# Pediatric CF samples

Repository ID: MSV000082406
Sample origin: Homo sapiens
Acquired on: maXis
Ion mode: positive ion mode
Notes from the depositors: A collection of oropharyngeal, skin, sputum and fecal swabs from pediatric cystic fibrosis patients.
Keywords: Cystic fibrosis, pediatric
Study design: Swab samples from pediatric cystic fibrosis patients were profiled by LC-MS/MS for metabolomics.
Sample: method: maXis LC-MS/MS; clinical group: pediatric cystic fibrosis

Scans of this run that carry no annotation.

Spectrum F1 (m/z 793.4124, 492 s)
|Product m/z|Intensity %|
|:-:|:-:|
|451.264|100|
|365.135|85|
|452.269|23|
|366.135|12|
|184.074|9|
|337.102|7|
|775.523|6|
|369.294|5|
|89.060|5|
|177.111|4|
|338.108|4|
|791.528|4|
|791.480|4|
|735.373|3|
|169.025|3|
|776.537|3|
|133.089|3|
|606.553|3|
|479.251|3|
|257.078|3|
|477.179|3|
|135.118|2|

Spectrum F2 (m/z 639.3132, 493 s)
|Product m/z|Intensity %|
|:-:|:-:|
|325.197|100|
|337.103|71|
|637.424|33|
|338.106|15|
|326.200|9|
|325.271|8|
|269.136|4|
|636.427|4|
|327.200|3|
|125.000|3|
|213.062|3|
|95.087|3|
|281.126|3|
|207.129|2|
|365.124|2|
|395.367|2|
|561.400|2|
|135.011|2|
|235.245|2|
|227.239|2|
|453.309|2|
|339.109|2|

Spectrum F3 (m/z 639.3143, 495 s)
|Product m/z|Intensity %|
|:-:|:-:|
|325.198|100|
|337.102|82|
|637.428|43|
|326.202|14|
|338.111|10|
|89.063|7|
|339.107|5|
|177.109|4|
|365.144|4|
|431.249|4|
|369.291|4|
|429.254|4|
|325.258|4|
|196.136|4|
|297.167|3|
|324.193|3|
|325.136|3|
|135.086|3|
|281.171|3|
|637.568|3|
|96.091|3|
|124.999|3|

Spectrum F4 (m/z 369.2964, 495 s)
|Product m/z|Intensity %|
|:-:|:-:|
|369.296|100|
|303.186|11|
|161.118|7|
|165.053|6|
|109.098|6|
|187.034|6|
|120.085|5|
|150.972|5|
|204.019|5|
|177.012|5|
|137.134|4|
|300.162|4|
|213.080|4|
|175.005|4|
|95.084|4|

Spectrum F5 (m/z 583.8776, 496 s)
|Product m/z|Intensity %|
|:-:|:-:|
|337.102|100|
|133.085|91|
|575.353|60|
|273.242|58|
|89.058|56|
|169.029|52|
|367.335|49|
|177.111|46|
|221.137|45|
|567.440|45|
|301.100|35|
|533.372|35|
|371.223|34|
|161.118|30|
|325.194|30|
|338.101|27|
|230.220|27|
|411.139|26|
|477.207|26|
|499.192|26|
|250.100|26|
|233.078|25|

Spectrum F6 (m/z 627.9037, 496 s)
|Product m/z|Intensity %|
|:-:|:-:|
|411.363|100|
|325.199|91|
|611.475|39|
|337.103|36|
|393.348|36|
|133.087|35|
|326.198|35|
|177.112|33|
|412.365|32|
|395.373|31|
|613.410|28|
|619.379|25|
|396.368|25|
|394.355|23|
|169.023|20|
|89.062|19|
|619.887|18|
|265.166|18|
|342.189|17|
|333.277|16|
|429.371|13|
|141.162|12|

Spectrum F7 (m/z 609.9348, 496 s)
|Product m/z|Intensity %|
|:-:|:-:|
|608.368|100|
|117.093|36|
|175.131|32|
|337.103|28|
|395.362|27|
|411.364|25|
|233.178|17|
|429.286|17|
|295.159|14|
|506.351|14|
|176.132|13|
|292.229|13|
|255.166|12|
|166.133|12|
|447.294|12|
|445.352|11|
|407.305|11|
|325.193|11|
|448.292|11|
|101.098|10|
|267.158|10|
|577.390|10|

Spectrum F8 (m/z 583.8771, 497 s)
|Product m/z|Intensity %|
|:-:|:-:|
|337.100|100|
|177.111|65|
|133.085|52|
|221.136|49|
|371.228|35|
|117.090|33|
|521.234|30|
|411.135|30|
|283.175|29|
|253.143|28|
|408.232|25|
|364.200|25|
|505.296|23|
|372.231|22|
|267.116|21|
|581.346|21|
|124.996|21|
|325.193|20|
|327.200|20|
|338.113|20|
|360.163|20|
|559.386|20|

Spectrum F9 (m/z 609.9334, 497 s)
|Product m/z|Intensity %|
|:-:|:-:|
|608.372|100|
|411.361|92|
|133.085|32|
|233.173|27|
|337.098|27|
|412.359|23|
|291.215|22|
|117.092|21|
|175.133|21|
|395.367|16|
|365.133|15|
|177.113|14|
|577.381|14|
|273.180|14|
|389.244|13|
|313.194|12|
|607.416|11|
|299.160|11|
|505.333|10|
|447.290|10|
|383.284|10|
|411.153|10|

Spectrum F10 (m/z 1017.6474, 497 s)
|Product m/z|Intensity %|
|:-:|:-:|
|1017.643|100|
|996.660|33|
|411.355|19|
|1014.489|16|
|1013.492|15|
|997.679|12|
|429.376|11|
|591.414|9|
|995.682|7|
|951.580|7|
|221.135|6|
|855.498|6|
|323.230|5|
|540.323|5|
|627.298|5|
|542.757|5|
|485.176|5|
|319.110|5|
|460.278|4|
|676.541|4|
|369.260|4|
|712.543|4|

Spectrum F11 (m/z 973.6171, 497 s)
|Product m/z|Intensity %|
|:-:|:-:|
|973.615|100|
|952.635|14|
|953.646|10|
|724.678|5|
|177.116|4|
|411.358|4|
|383.100|4|
|807.652|4|
|230.216|4|
|954.630|4|
|971.546|4|
|506.883|4|
|658.495|4|
|873.366|4|
|444.985|4|
|429.234|4|
|110.070|4|
|955.640|4|
|918.677|4|
|824.341|3|
|892.368|3|
|524.368|3|

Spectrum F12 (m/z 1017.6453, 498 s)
|Product m/z|Intensity %|
|:-:|:-:|
|1017.640|100|
|996.654|22|
|997.667|21|
|411.357|16|
|1014.501|14|
|591.426|10|
|429.374|8|
|515.363|7|
|457.246|6|
|563.622|6|
|1013.480|6|
|706.833|6|
|995.648|6|
|768.408|5|
|156.113|5|
|274.249|5|
|340.134|5|
|529.356|5|
|397.218|5|
|361.677|5|
|425.202|5|
|998.671|5|

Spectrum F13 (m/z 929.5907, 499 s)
|Product m/z|Intensity %|
|:-:|:-:|
|929.587|100|
|337.106|31|
|909.605|12|
|908.612|11|
|411.357|7|
|177.110|6|
|499.365|5|
|927.454|5|
|412.359|4|
|273.244|4|
|591.322|4|
|927.616|4|
|592.252|4|
|402.875|4|
|227.127|4|
|397.246|4|
|414.219|4|
|518.462|3|
|663.400|3|
|301.099|3|
|339.106|3|
|345.138|3|

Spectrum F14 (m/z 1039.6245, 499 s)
|Product m/z|Intensity %|
|:-:|:-:|
|1039.622|100|
|411.357|7|
|713.094|7|
|462.511|6|
|133.084|6|
|942.918|5|
|591.432|5|
|439.877|5|
|447.303|5|
|448.218|4|
|321.125|4|
|850.405|4|
|631.417|4|
|781.434|4|
|293.141|4|
|317.259|4|
|551.329|4|
|792.884|4|
|759.897|4|
|703.344|4|
|748.328|4|
|163.123|4|

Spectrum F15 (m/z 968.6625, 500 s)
|Product m/z|Intensity %|
|:-:|:-:|
|951.636|100|
|952.639|45|
|257.083|15|
|953.639|13|
|133.087|12|
|459.265|10|
|273.238|8|
|505.309|7|
|499.378|7|
|573.343|7|
|406.873|7|
|591.345|7|
|965.590|7|
|274.243|7|
|499.756|7|
|635.400|6|
|223.152|6|
|534.249|6|
|408.295|6|
|221.150|6|
|966.568|6|
|453.246|6|

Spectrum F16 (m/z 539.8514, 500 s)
|Product m/z|Intensity %|
|:-:|:-:|
|133.087|100|
|455.152|49|
|531.842|46|
|177.108|43|
|537.270|43|
|169.026|42|
|533.357|40|
|327.204|39|
|337.104|39|
|323.086|35|
|477.205|32|
|393.196|30|
|445.312|29|
|125.004|27|
|532.857|26|
|507.275|26|
|411.358|25|
|450.263|24|
|357.263|23|
|257.081|23|
|517.193|22|
|411.138|22|

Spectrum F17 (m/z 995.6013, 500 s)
|Product m/z|Intensity %|
|:-:|:-:|
|995.599|100|
|991.593|5|
|627.035|4|
|555.134|4|
|532.788|4|
|325.272|4|
|484.271|3|
|330.196|3|
|247.148|3|
|619.877|3|
|668.273|3|
|647.548|3|
|612.390|3|
|689.971|3|
|161.132|3|
|520.906|3|
|610.313|3|
|238.728|3|
|536.275|3|
|574.289|3|
|411.364|3|
|738.325|3|

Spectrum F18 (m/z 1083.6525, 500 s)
|Product m/z|Intensity %|
|:-:|:-:|
|1083.653|100|
|702.064|7|
|611.117|6|
|492.562|6|
|318.145|6|
|505.919|6|
|741.974|6|
|355.205|5|
|430.371|4|
|419.900|4|
|937.694|4|
|157.125|4|
|586.360|4|
|566.298|4|
|255.153|4|
|1064.441|4|
|454.200|4|
|451.252|4|
|691.483|4|
|774.471|4|
|159.076|4|
|850.475|4|

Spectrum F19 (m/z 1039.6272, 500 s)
|Product m/z|Intensity %|
|:-:|:-:|
|1039.627|100|
|411.363|6|
|449.007|5|
|452.747|5|
|774.120|4|
|447.211|4|
|541.759|4|
|945.998|4|
|587.387|4|
|183.115|4|
|505.354|4|
|611.343|4|
|816.953|4|
|461.263|4|
|690.385|4|
|817.789|4|
|907.622|4|
|412.354|4|
|691.863|4|
|568.454|3|
|221.091|3|
|639.422|3|

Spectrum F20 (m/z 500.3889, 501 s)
|Product m/z|Intensity %|
|:-:|:-:|
|497.360|100|
|121.062|80|
|498.302|70|
|165.091|45|
|97.103|29|
|455.163|26|
|315.176|26|
|411.355|25|
|265.147|25|
|261.111|24|
|323.085|24|
|103.061|23|
|313.249|23|
|179.106|22|
|333.270|22|
|177.113|21|
|301.084|21|
|249.162|21|
|359.241|21|
|289.246|20|
|185.009|20|
|145.066|20|

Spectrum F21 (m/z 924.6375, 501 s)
|Product m/z|Intensity %|
|:-:|:-:|
|922.008|100|
|907.607|28|
|923.011|22|
|908.609|8|
|337.108|4|
|459.276|3|
|229.212|3|
|141.160|3|
|909.651|3|
|415.255|3|
|922.192|2|

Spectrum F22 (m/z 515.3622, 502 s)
|Product m/z|Intensity %|
|:-:|:-:|
|515.357|100|
|513.354|32|
|455.318|11|
|397.266|10|
|133.083|9|
|337.102|8|
|429.303|8|
|221.137|8|
|169.031|7|
|389.159|7|
|125.003|7|
|87.040|7|
|313.234|6|
|498.378|6|
|155.076|6|
|495.347|6|
|239.155|6|
|365.154|6|
|398.270|6|
|453.321|6|
|364.140|5|
|272.240|5|

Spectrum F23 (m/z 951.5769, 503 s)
|Product m/z|Intensity %|
|:-:|:-:|
|951.574|100|
|947.601|4|
|263.182|3|
|230.222|3|
|285.126|3|
|171.181|3|
|405.229|3|
|481.271|3|
|210.085|3|
|835.393|3|
|948.575|3|
|169.085|3|
|151.149|3|
|484.202|3|
|546.757|3|
|548.313|3|
|275.216|2|
|422.751|2|
|476.311|2|
|173.117|2|
|635.309|2|
|538.447|2|

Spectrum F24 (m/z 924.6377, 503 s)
|Product m/z|Intensity %|
|:-:|:-:|
|922.010|100|
|923.009|30|
|907.610|28|
|908.618|17|
|337.103|5|
|415.252|4|
|909.619|4|
|273.248|3|
|141.167|3|
|133.086|3|
|921.581|3|
|149.059|3|
|495.254|3|
|922.156|3|
|229.216|3|
|355.189|3|
|175.096|3|
|607.294|2|
|459.270|2|
|309.282|2|
|177.110|2|

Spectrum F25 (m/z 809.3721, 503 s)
|Product m/z|Intensity %|
|:-:|:-:|
|495.254|100|
|496.256|27|
|337.105|16|
|184.074|11|
|497.261|9|
|338.111|7|
|393.186|6|
|493.327|5|
|465.333|4|
|164.920|3|
|365.133|3|
|445.837|2|
|191.066|2|
|367.188|2|
|439.189|2|
|807.579|2|
|175.141|2|
|418.217|2|
|806.557|2|

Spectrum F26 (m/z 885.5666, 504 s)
|Product m/z|Intensity %|
|:-:|:-:|
|885.566|100|
|864.588|8|
|865.597|7|
|417.293|5|
|631.403|4|
|866.599|4|
|227.130|4|
|223.146|4|
|547.342|4|
|383.256|3|
|489.338|3|
|365.125|3|
|551.289|3|
|759.440|3|
|261.229|3|
|520.275|3|
|212.249|3|
|616.469|3|
|133.085|3|
|592.339|3|
|279.154|3|
|529.358|3|

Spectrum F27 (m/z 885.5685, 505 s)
|Product m/z|Intensity %|
|:-:|:-:|
|885.567|100|
|571.299|6|
|864.601|5|
|865.576|4|
|445.317|3|
|367.112|3|
|227.125|3|
|883.506|3|
|521.342|3|
|226.953|3|
|301.100|3|
|257.079|3|
|884.014|3|
|137.049|2|
|129.071|2|
|247.160|2|
|866.597|2|
|85.103|2|
|273.245|2|
|592.382|2|
|524.461|2|
|602.387|2|

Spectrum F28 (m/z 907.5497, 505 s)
|Product m/z|Intensity %|
|:-:|:-:|
|907.544|100|
|495.248|4|
|133.087|4|
|133.104|4|
|597.308|4|
|411.372|3|
|483.270|3|
|343.184|3|
|393.183|3|
|726.641|3|
|365.126|3|
|353.244|3|
|413.386|3|
|278.165|3|
|611.352|3|
|191.082|2|
|530.419|2|
|449.282|2|
|369.305|2|
|328.159|2|
|594.331|2|
|201.178|2|

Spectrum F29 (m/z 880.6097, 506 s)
|Product m/z|Intensity %|
|:-:|:-:|
|863.582|100|
|864.593|33|
|273.240|30|
|185.192|12|
|177.114|11|
|865.591|11|
|679.411|10|
|415.246|9|
|257.077|8|
|520.324|7|
|133.083|7|
|723.418|7|
|503.300|7|
|878.552|7|
|615.431|6|
|537.298|5|
|213.120|5|
|184.075|5|
|459.280|5|
|274.250|5|
|147.102|5|
|453.332|5|

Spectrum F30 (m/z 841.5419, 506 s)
|Product m/z|Intensity %|
|:-:|:-:|
|841.538|100|
|495.255|16|
|365.138|9|
|775.461|6|
|366.137|6|
|369.289|6|
|337.099|5|
|496.259|5|
|821.557|5|
|497.264|5|
|184.076|5|
|177.107|4|
|839.552|4|
|820.561|4|
|375.198|4|
|169.126|4|
|527.282|4|
|115.078|4|
|781.409|4|
|533.349|4|
|616.437|4|
|439.292|3|

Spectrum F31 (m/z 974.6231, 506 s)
|Product m/z|Intensity %|
|:-:|:-:|
|974.620|100|
|499.374|16|
|971.664|9|
|907.600|9|
|584.509|9|
|500.385|8|
|971.461|8|
|498.742|8|
|953.646|7|
|205.167|7|
|954.664|6|
|151.112|6|
|282.065|6|
|133.081|6|
|385.312|6|
|581.277|6|
|758.464|6|
|417.286|6|
|134.089|5|
|337.093|5|
|567.266|5|
|907.481|5|

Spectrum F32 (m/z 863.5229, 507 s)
|Product m/z|Intensity %|
|:-:|:-:|
|863.519|100|
|227.127|6|
|141.164|5|
|337.102|5|
|861.559|4|
|181.200|3|
|141.067|3|
|503.372|3|
|133.086|3|
|210.088|3|
|268.108|3|
|506.288|3|
|616.432|3|
|592.366|3|
|107.081|2|
|577.264|2|
|163.058|2|
|284.867|2|
|860.600|2|
|229.162|2|
|505.609|2|
|518.257|2|

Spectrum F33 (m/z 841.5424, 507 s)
|Product m/z|Intensity %|
|:-:|:-:|
|841.539|100|
|365.135|11|
|499.374|7|
|323.087|6|
|495.253|5|
|369.286|4|
|411.130|4|
|446.282|4|
|496.267|4|
|497.270|3|
|446.315|3|
|529.341|3|
|367.110|3|
|133.083|3|
|366.134|3|
|98.059|3|
|839.616|3|
|721.020|3|
|490.354|3|
|549.337|3|
|151.070|3|
|511.233|3|

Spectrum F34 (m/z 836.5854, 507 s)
|Product m/z|Intensity %|
|:-:|:-:|
|819.557|100|
|820.557|42|
|495.254|37|
|365.135|34|
|366.138|25|
|273.241|23|
|523.283|21|
|821.567|20|
|133.085|19|
|547.314|19|
|229.218|18|
|591.345|18|
|274.241|16|
|371.219|16|
|497.268|15|
|363.139|14|
|141.167|14|
|833.502|13|
|337.101|13|
|573.341|12|
|415.242|11|
|485.273|11|

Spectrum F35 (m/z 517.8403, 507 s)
|Product m/z|Intensity %|
|:-:|:-:|
|515.370|100|
|411.135|16|
|261.052|14|
|407.167|10|
|169.022|9|
|499.190|9|
|272.108|8|
|393.204|8|
|103.057|8|
|203.075|8|
|85.101|8|
|124.073|7|
|205.044|7|
|271.125|7|
|515.271|7|
|455.182|7|
|224.098|7|
|393.257|6|
|316.958|6|
|107.083|6|
|243.134|6|
|121.103|6|

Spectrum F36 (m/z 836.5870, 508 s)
|Product m/z|Intensity %|
|:-:|:-:|
|819.556|100|
|820.558|22|
|365.130|16|
|495.250|15|
|523.276|10|
|273.240|9|
|141.162|9|
|459.275|9|
|497.258|8|
|833.539|8|
|547.323|8|
|821.571|8|
|149.058|5|
|371.220|5|
|714.468|5|
|185.205|5|
|503.285|5|
|638.548|5|
|834.571|5|
|184.070|5|
|366.128|5|
|496.262|5|

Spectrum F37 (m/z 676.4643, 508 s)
|Product m/z|Intensity %|
|:-:|:-:|
|365.135|100|
|337.103|50|
|366.137|14|
|514.406|14|
|163.074|9|
|515.407|4|
|158.079|4|
|512.433|4|
|138.089|4|
|338.107|4|
|494.422|3|
|243.095|3|
|673.445|3|
|615.418|2|
|177.113|2|
|176.094|2|
|516.412|2|

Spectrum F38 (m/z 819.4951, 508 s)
|Product m/z|Intensity %|
|:-:|:-:|
|819.495|100|
|184.074|10|
|609.327|7|
|133.087|6|
|816.567|4|
|280.260|4|
|430.378|4|
|411.697|4|
|121.065|4|
|327.191|4|
|445.302|4|
|205.251|4|
|547.307|4|
|293.211|4|
|337.109|3|
|415.246|3|
|698.459|3|
|507.337|3|
|159.100|3|
|314.290|3|
|209.114|3|
|508.296|3|

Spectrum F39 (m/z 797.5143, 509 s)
|Product m/z|Intensity %|
|:-:|:-:|
|797.513|100|
|337.101|8|
|483.379|8|
|184.074|8|
|489.345|7|
|411.138|5|
|484.394|5|
|367.107|5|
|776.528|4|
|446.340|4|
|455.345|4|
|445.321|4|
|401.287|4|
|757.334|3|
|221.140|3|
|782.587|3|
|350.223|3|
|131.065|3|
|365.143|3|
|795.552|3|
|325.202|3|
|358.256|3|

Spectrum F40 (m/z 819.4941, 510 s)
|Product m/z|Intensity %|
|:-:|:-:|
|819.497|100|
|277.210|4|
|309.385|3|
|365.129|3|
|507.280|3|
|366.140|3|
|184.074|3|
|91.054|3|
|427.236|3|
|163.111|3|
|445.295|2|
|133.083|2|
|437.020|2|
|421.210|2|
|469.170|2|
|225.112|2|
|337.106|2|
|477.219|2|
|654.607|2|
|528.331|2|
|172.090|2|
|141.162|2|

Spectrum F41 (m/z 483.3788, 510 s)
|Product m/z|Intensity %|
|:-:|:-:|
|483.378|100|
|136.083|12|
|307.192|10|
|142.167|9|
|445.370|8|
|299.206|8|
|102.068|8|
|392.353|8|
|174.096|7|
|211.080|7|
|339.203|7|
|463.360|7|
|155.177|6|
|285.105|6|
|138.090|6|
|161.081|6|
|167.109|6|
|359.272|6|
|357.323|6|
|245.102|6|
|332.889|6|
|423.371|6|

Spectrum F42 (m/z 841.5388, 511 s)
|Product m/z|Intensity %|
|:-:|:-:|
|841.539|100|
|601.307|33|
|602.314|12|
|261.131|6|
|489.341|3|
|820.547|3|
|367.112|3|
|603.308|3|
|401.286|2|
|184.074|2|
|411.165|2|
|501.293|2|
|497.267|2|
|339.254|1|
|460.300|1|
|839.559|1|
|501.247|1|
|274.248|1|
|523.318|1|
|507.290|1|
|819.554|1|
|85.103|1|

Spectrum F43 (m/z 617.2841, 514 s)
|Product m/z|Intensity %|
|:-:|:-:|
|617.280|100|
|615.436|31|
|203.050|10|
|459.311|6|
|320.172|6|
|435.334|6|
|282.991|5|
|117.086|5|
|133.083|5|
|105.032|5|
|191.176|5|
|302.176|5|
|520.348|5|
|352.137|5|
|147.119|5|
|187.119|5|
|89.061|5|
|433.254|5|
|195.119|4|
|185.188|4|
|109.103|4|
|596.376|4|

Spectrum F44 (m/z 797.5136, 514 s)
|Product m/z|Intensity %|
|:-:|:-:|
|797.512|100|
|481.276|83|
|482.275|23|
|337.102|18|
|601.308|13|
|483.382|9|
|795.532|8|
|484.388|5|
|323.085|4|
|602.332|4|
|367.113|4|
|795.481|4|
|315.100|4|
|283.268|3|
|445.316|3|
|613.522|3|
|95.088|3|
|184.976|3|
|165.127|3|
|648.406|3|
|195.001|3|
|303.183|3|

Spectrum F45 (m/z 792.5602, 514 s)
|Product m/z|Intensity %|
|:-:|:-:|
|481.277|100|
|482.276|31|
|775.528|28|
|601.311|25|
|337.102|25|
|776.528|20|
|273.246|17|
|217.101|16|
|184.076|13|
|229.214|12|
|365.135|9|
|602.322|9|
|177.120|9|
|133.083|9|
|141.163|9|
|777.530|9|
|338.108|8|
|527.229|7|
|789.503|7|
|185.192|7|
|213.053|6|
|504.299|6|

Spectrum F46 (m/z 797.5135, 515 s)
|Product m/z|Intensity %|
|:-:|:-:|
|481.275|100|
|797.514|66|
|337.104|27|
|482.279|24|
|483.379|10|
|483.285|9|
|338.101|8|
|601.300|7|
|484.381|5|
|217.102|4|
|445.310|3|
|367.109|3|
|602.317|3|
|402.290|3|
|795.525|3|
|776.531|2|
|481.224|2|
|483.445|2|

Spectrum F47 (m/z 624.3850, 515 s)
|Product m/z|Intensity %|
|:-:|:-:|
|262.993|100|
|180.988|35|
|319.055|32|
|449.191|31|
|235.001|20|
|622.411|19|
|198.997|18|
|281.000|17|
|621.421|14|
|411.358|14|
|162.974|13|
|621.321|13|
|237.051|13|
|348.123|12|
|481.270|12|
|291.064|12|
|393.131|10|
|376.118|10|
|401.299|10|
|293.115|9|
|564.326|9|
|325.199|9|

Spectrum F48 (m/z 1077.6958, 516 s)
|Product m/z|Intensity %|
|:-:|:-:|
|601.310|100|
|602.311|31|
|499.374|20|
|500.378|6|
|497.276|6|
|603.312|4|
|497.356|2|

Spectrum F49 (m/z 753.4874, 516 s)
|Product m/z|Intensity %|
|:-:|:-:|
|753.487|100|
|401.286|13|
|337.102|12|
|323.088|10|
|445.311|9|
|463.235|6|
|149.059|6|
|751.500|5|
|454.303|5|
|147.083|5|
|411.288|5|
|87.054|4|
|601.301|4|
|164.919|4|
|367.102|4|
|751.376|4|
|146.984|4|
|273.188|4|
|89.059|3|
|338.103|3|
|419.215|3|
|173.128|3|

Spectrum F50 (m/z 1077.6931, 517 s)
|Product m/z|Intensity %|
|:-:|:-:|
|601.309|100|
|602.312|29|
|499.375|21|
|603.314|12|
|500.383|8|
|1075.684|5|
|497.267|4|
|621.314|3|
|643.382|3|
|498.345|3|
|221.155|3|
|503.600|3|
|613.406|3|
|1073.695|3|
|518.519|3|
|600.275|3|
|1077.683|2|
|575.308|2|
|477.213|2|
|617.282|2|
|254.141|2|
|415.273|2|

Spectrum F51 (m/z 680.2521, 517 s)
|Product m/z|Intensity %|
|:-:|:-:|
|365.134|100|
|337.103|44|
|366.138|25|
|338.105|9|
|367.143|2|
|613.409|2|

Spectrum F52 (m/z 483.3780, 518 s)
|Product m/z|Intensity %|
|:-:|:-:|
|483.376|100|
|481.273|21|
|156.106|11|
|481.364|10|
|424.200|8|
|161.022|6|
|337.106|6|
|147.115|6|
|167.088|6|
|306.909|5|
|107.046|5|
|123.075|5|
|125.059|5|
|349.198|5|
|140.078|5|
|148.118|5|
|138.090|5|
|223.118|5|
|195.120|5|
|252.142|5|
|339.284|5|
|292.230|5|

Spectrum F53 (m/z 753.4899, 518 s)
|Product m/z|Intensity %|
|:-:|:-:|
|753.487|100|
|177.111|10|
|401.279|8|
|367.107|6|
|337.103|6|
|445.316|5|
|436.216|5|
|435.210|4|
|437.220|4|
|751.533|4|
|631.416|4|
|279.062|4|
|178.111|4|
|323.090|4|
|267.111|3|
|733.508|3|
|229.143|3|
|437.254|3|
|511.371|3|
|213.052|3|
|320.684|3|
|581.423|3|

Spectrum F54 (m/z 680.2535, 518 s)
|Product m/z|Intensity %|
|:-:|:-:|
|365.134|100|
|337.103|44|
|366.137|15|
|338.108|8|
|367.141|4|

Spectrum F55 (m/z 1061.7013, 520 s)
|Product m/z|Intensity %|
|:-:|:-:|
|601.310|100|
|602.310|50|
|603.315|18|
|1059.795|14|
|1061.703|12|
|1059.663|9|
|1058.789|9|
|729.531|6|
|183.208|6|
|283.174|6|
|541.092|6|
|613.414|5|
|542.273|5|
|133.088|5|
|279.122|5|
|601.394|5|
|618.298|5|
|617.303|5|
|514.836|5|
|583.276|5|
|93.063|5|
|152.058|5|

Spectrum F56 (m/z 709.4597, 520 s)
|Product m/z|Intensity %|
|:-:|:-:|
|365.136|100|
|709.461|43|
|366.137|32|
|395.236|17|
|337.107|14|
|357.262|8|
|401.281|6|
|528.459|6|
|706.476|5|
|707.487|5|
|510.438|5|
|367.112|5|
|396.235|5|
|323.092|4|
|505.371|4|
|243.098|4|
|87.048|4|
|155.108|4|
|706.264|3|
|402.297|3|
|221.932|3|
|522.343|3|

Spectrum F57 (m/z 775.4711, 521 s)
|Product m/z|Intensity %|
|:-:|:-:|
|775.472|100|
|184.072|11|
|365.135|11|
|337.105|7|
|773.528|4|
|276.229|4|
|772.512|3|
|435.220|3|
|773.432|3|
|164.918|3|
|300.288|3|
|357.217|3|
|451.926|3|
|207.099|2|
|211.130|2|
|237.149|2|
|420.350|2|
|183.207|2|
|461.220|2|
|283.250|2|
|215.104|2|
|248.883|2|

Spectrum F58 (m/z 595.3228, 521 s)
|Product m/z|Intensity %|
|:-:|:-:|
|262.992|100|
|180.990|51|
|199.000|28|
|235.001|22|
|319.057|21|
|244.983|18|
|152.994|12|
|219.004|11|
|449.194|10|
|237.051|9|
|293.117|8|
|281.009|7|
|216.992|7|
|139.075|6|
|264.002|6|
|381.349|6|
|181.993|6|
|291.061|5|
|164.926|4|
|579.320|4|
|593.520|4|
|134.990|4|

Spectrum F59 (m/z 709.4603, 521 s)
|Product m/z|Intensity %|
|:-:|:-:|
|365.134|100|
|709.461|41|
|366.138|30|
|337.104|8|
|395.243|8|
|401.284|5|
|357.265|4|
|528.462|4|
|338.102|4|
|510.456|3|
|323.081|3|
|521.338|3|
|402.300|3|
|707.475|3|
|147.118|3|
|183.105|3|
|707.418|3|
|505.344|2|
|437.217|2|
|182.067|2|
|272.253|2|
|233.160|2|

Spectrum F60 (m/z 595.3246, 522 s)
|Product m/z|Intensity %|
|:-:|:-:|
|180.989|100|
|262.996|52|
|199.000|35|
|152.996|24|
|162.974|16|
|319.056|15|
|219.005|14|
|99.009|13|
|593.348|12|
|173.079|11|
|155.068|10|
|95.085|10|
|261.102|10|
|273.219|9|
|181.994|9|
|153.052|9|
|293.108|8|
|593.515|8|
|223.141|8|
|393.150|8|
|244.991|8|
|125.011|8|

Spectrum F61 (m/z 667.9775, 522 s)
|Product m/z|Intensity %|
|:-:|:-:|
|365.134|100|
|665.440|77|
|325.200|51|
|366.136|39|
|186.122|36|
|175.132|32|
|233.173|28|
|291.210|27|
|666.450|25|
|283.264|25|
|117.092|22|
|337.102|21|
|447.293|15|
|367.141|15|
|389.245|14|
|251.181|14|
|157.120|13|
|354.078|12|
|313.193|12|
|353.120|10|
|271.207|9|
|371.245|9|

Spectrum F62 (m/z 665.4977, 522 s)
|Product m/z|Intensity %|
|:-:|:-:|
|365.136|100|
|325.196|52|
|663.443|42|
|175.132|40|
|117.091|26|
|233.173|22|
|115.077|17|
|337.100|16|
|502.449|16|
|366.144|16|
|133.086|13|
|349.248|12|
|326.207|10|
|505.335|10|
|291.228|9|
|317.208|9|
|407.307|9|
|319.223|9|
|177.110|9|
|178.105|9|
|338.108|9|
|389.246|9|

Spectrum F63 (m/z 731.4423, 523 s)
|Product m/z|Intensity %|
|:-:|:-:|
|731.445|100|
|729.454|13|
|184.073|12|
|503.291|11|
|551.347|8|
|105.073|7|
|369.080|7|
|409.183|7|
|335.265|7|
|425.322|6|
|189.113|6|
|421.231|6|
|490.271|6|
|634.571|6|
|191.099|6|
|97.074|6|
|126.000|6|
|163.096|6|
|177.171|6|
|485.287|6|
|227.125|5|
|135.117|5|
